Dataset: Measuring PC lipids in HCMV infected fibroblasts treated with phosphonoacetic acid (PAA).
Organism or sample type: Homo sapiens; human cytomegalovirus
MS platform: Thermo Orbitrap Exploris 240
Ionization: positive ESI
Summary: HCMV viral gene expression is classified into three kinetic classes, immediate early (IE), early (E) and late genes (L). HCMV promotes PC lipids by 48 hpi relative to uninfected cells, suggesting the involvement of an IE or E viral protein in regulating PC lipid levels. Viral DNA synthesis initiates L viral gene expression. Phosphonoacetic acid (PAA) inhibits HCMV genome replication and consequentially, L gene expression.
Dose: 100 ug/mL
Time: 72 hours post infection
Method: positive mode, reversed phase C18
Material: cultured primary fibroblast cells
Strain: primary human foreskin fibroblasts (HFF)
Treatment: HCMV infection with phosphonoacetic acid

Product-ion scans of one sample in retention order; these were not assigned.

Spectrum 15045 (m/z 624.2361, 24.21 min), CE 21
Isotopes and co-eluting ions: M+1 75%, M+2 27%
+++ (over 33%): 202.0780 295.1038 624.2360 | ++ (8 to 33%): 80.9482 107.0419 158.9636 221.0848 331.0537 344.2404 518.8558 589.1291

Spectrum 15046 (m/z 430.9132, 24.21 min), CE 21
+++ (over 33%): 158.9642 202.0774 | ++ (8 to 33%): 64.8996 85.0328 86.9622 147.9352 164.9208 185.1954 237.1370

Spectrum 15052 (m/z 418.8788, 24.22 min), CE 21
+++ (over 33%): 203.0851 | ++ (8 to 33%): 57.0485 104.8507 139.8762 180.0741 235.7287 418.8794

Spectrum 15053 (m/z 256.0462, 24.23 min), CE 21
+++ (over 33%): 194.0092 256.0461 | ++ (8 to 33%): 162.9199 | + (up to 8%): 50.9544 229.8189

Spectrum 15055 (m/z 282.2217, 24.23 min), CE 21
+++ (over 33%): 208.0406 252.2381 282.2219 | ++ (8 to 33%): 59.9142 90.9769 267.7162

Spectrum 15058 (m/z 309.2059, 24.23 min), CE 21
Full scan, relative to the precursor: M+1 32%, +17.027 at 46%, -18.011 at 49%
+++ (over 33%): 203.0852 | ++ (8 to 33%): 52.9042 66.8888 85.9092 296.7741 309.2054

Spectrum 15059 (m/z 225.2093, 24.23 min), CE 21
+++ (over 33%): 100.1121

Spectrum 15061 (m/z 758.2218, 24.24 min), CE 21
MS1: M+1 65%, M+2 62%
+++ (over 33%): 758.2210 | ++ (8 to 33%): 299.0618 355.0686 359.0283 415.0361 429.0876 503.1080 | + (up to 8%): 119.0102 149.0448 167.0553 184.0734 205.0035 209.8022 221.0853 225.0427 239.0949 281.0515 341.0188

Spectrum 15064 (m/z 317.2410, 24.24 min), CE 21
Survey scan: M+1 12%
+++ (over 33%): 102.1276 203.0855 | ++ (8 to 33%): 54.9089 56.9433 75.9080 245.9349 280.8185 297.8618 299.1615 304.8680

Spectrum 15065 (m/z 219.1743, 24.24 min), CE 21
+++ (over 33%): 203.0854 219.1743 | + (up to 8%): 52.9725

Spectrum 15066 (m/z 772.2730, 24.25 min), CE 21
+++ (over 33%): 87.8042 88.1536 88.2589 103.3755 112.7439 163.8418 176.3197 228.4961 625.6077 772.2758

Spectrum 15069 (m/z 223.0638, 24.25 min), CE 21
+++ (over 33%): 223.0636 | ++ (8 to 33%): 65.9004 96.0488 149.0231 160.0050 190.1467 204.2569

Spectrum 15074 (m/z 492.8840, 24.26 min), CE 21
+++ (over 33%): 102.1277 158.9640 492.8849 | ++ (8 to 33%): 72.9048 96.8810 97.0055 208.9138 385.7899 398.1688

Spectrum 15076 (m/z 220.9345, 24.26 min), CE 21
+++ (over 33%): 90.9765 203.0850 | ++ (8 to 33%): 80.1105 220.9346

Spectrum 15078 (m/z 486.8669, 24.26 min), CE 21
+++ (over 33%): 291.9854 344.9908 350.8924 356.7617 392.0831 409.1745 440.8729 486.8663

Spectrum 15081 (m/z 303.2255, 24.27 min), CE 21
+++ (over 33%): 102.1277 203.0853 | ++ (8 to 33%): 214.1340 249.7285 250.1062

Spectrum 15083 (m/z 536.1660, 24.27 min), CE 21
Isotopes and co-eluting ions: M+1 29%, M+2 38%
+++ (over 33%): 203.0851 536.1652 | ++ (8 to 33%): 104.0525 117.0536 125.0261 222.7915 224.0472 299.0619 350.3477 422.3906

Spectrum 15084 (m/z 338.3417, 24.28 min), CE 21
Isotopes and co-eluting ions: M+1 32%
+++ (over 33%): 203.0855 338.3416 | ++ (8 to 33%): 97.8606 145.8680 173.8196 202.0665 262.1446 300.0372

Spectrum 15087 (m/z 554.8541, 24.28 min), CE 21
+++ (over 33%): 64.9424 106.8652 148.9978 294.2777 304.2915 311.2990

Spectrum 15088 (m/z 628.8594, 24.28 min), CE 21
+++ (over 33%): 158.9637 491.5178 492.8842

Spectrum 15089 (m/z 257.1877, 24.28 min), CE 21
+++ (over 33%): 203.0858 257.1875 | ++ (8 to 33%): 74.9285 86.0062

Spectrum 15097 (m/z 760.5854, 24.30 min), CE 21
+++ (over 33%): 184.0737 281.0514 299.0617 300.0624 301.0612 357.0667 415.0373 417.0349 431.0848 505.1087 760.5860 | ++ (8 to 33%): 128.0534 138.9748 149.0452 161.1672 181.7915 197.9577 239.0943 260.0311 355.0701 359.0286 637.9413

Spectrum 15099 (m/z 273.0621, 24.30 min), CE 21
+++ (over 33%): 203.0853 | ++ (8 to 33%): 63.9177 96.0637 118.1307 151.0415 225.7406

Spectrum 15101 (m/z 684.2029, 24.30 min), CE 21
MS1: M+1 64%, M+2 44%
+++ (over 33%): 429.0887 684.2027 | ++ (8 to 33%): 203.0855 341.0177 355.0700 359.0286 | + (up to 8%): 73.0469 75.1072 91.0577 149.0449 175.0735 178.8219 191.1870 221.0843 225.0427 239.0947 281.0518 285.0102 299.0620

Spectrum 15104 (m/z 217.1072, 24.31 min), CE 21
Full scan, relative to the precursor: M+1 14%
+++ (over 33%): 217.1062 | ++ (8 to 33%): 155.0700 173.0807 | + (up to 8%): 132.8994

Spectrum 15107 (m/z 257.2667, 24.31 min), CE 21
+++ (over 33%): 257.2669 | ++ (8 to 33%): 90.9926 135.3007 138.7242 207.2690 | + (up to 8%): 61.5170 78.5094 101.5254 121.3371 127.3457 128.6881 137.5440

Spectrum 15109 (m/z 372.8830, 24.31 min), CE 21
+++ (over 33%): 203.0854 | ++ (8 to 33%): 63.9709 74.1016 83.8810 281.3122 287.0070 357.0692

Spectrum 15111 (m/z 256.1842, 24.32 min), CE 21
+++ (over 33%): 256.1841 | ++ (8 to 33%): 194.0094 | + (up to 8%): 82.0754 113.9106 143.9430 169.1139

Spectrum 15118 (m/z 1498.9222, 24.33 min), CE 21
+++ (over 33%): 203.0853 | ++ (8 to 33%): 178.1498 190.0256 222.1768 227.1167 654.3410 1293.1909

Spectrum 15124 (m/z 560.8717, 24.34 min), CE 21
+++ (over 33%): 158.9637 203.0853 | ++ (8 to 33%): 126.0037 147.1074 485.3830 554.9830
